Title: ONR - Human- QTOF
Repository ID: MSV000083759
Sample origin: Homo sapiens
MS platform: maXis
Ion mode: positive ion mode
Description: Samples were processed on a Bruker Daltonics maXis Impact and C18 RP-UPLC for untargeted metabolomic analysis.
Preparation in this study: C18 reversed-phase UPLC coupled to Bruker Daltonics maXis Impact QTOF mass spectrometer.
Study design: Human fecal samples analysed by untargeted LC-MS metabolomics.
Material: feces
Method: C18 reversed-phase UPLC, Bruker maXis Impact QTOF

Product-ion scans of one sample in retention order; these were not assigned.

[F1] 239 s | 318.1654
strong: 136.0769, 150.0912, 196.0965, 301.1530
medium: 123.0455, 124.0778, 152.0705, 159.0778, 194.0826, 195.0914

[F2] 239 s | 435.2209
strong: 432.2099, 432.2624, 432.7128, 435.2206
medium: 181.0476, 220.1227, 345.1126, 363.1219, 365.1377, 433.2467

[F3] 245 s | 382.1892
strong: 382.1883
medium: 164.0709, 226.0442, 260.1282, 347.1686, 349.1844, 379.6804
weak: 99.0456, 261.1321, 365.1969

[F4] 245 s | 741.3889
strong: 741.3875
weak: 182.0842, 303.0867, 381.1403

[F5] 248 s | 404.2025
strong: 404.2014
weak: 89.0607, 111.0461, 180.1041, 233.0694, 263.0834, 303.1359, 349.1897, 391.1958, 401.6930

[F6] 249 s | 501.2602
strong: 501.2590
medium: 498.2501, 498.7534, 499.2569
weak: 133.0871, 261.1285, 305.1568, 349.1816, 393.2117, 476.2412

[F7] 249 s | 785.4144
strong: 785.4144

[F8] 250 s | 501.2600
strong: 501.2595
medium: 498.2519, 498.7535, 499.2555
weak: 89.0604, 133.0875, 261.1288, 349.1822, 476.2406, 476.7403

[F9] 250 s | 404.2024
strong: 404.2005
medium: 124.0772, 161.0613, 166.0842, 180.1022
weak: 84.0827, 140.0665, 279.1302, 374.0885, 391.1961

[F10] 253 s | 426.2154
strong: 426.2138
medium: 220.0307, 232.0716, 238.0373, 256.0502, 423.2055, 423.2358, 423.7116
weak: 99.0441, 304.1367

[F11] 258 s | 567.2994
strong: 567.2988
medium: 564.2901, 564.7918
weak: 89.0607, 133.0860, 349.1840, 361.1746, 393.2086, 437.2371, 565.2928

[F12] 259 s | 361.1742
strong: 204.0636, 331.0451, 361.1742
medium: 148.0734, 205.0653, 303.0489, 313.0358, 332.0500, 346.0723
weak: 328.0521
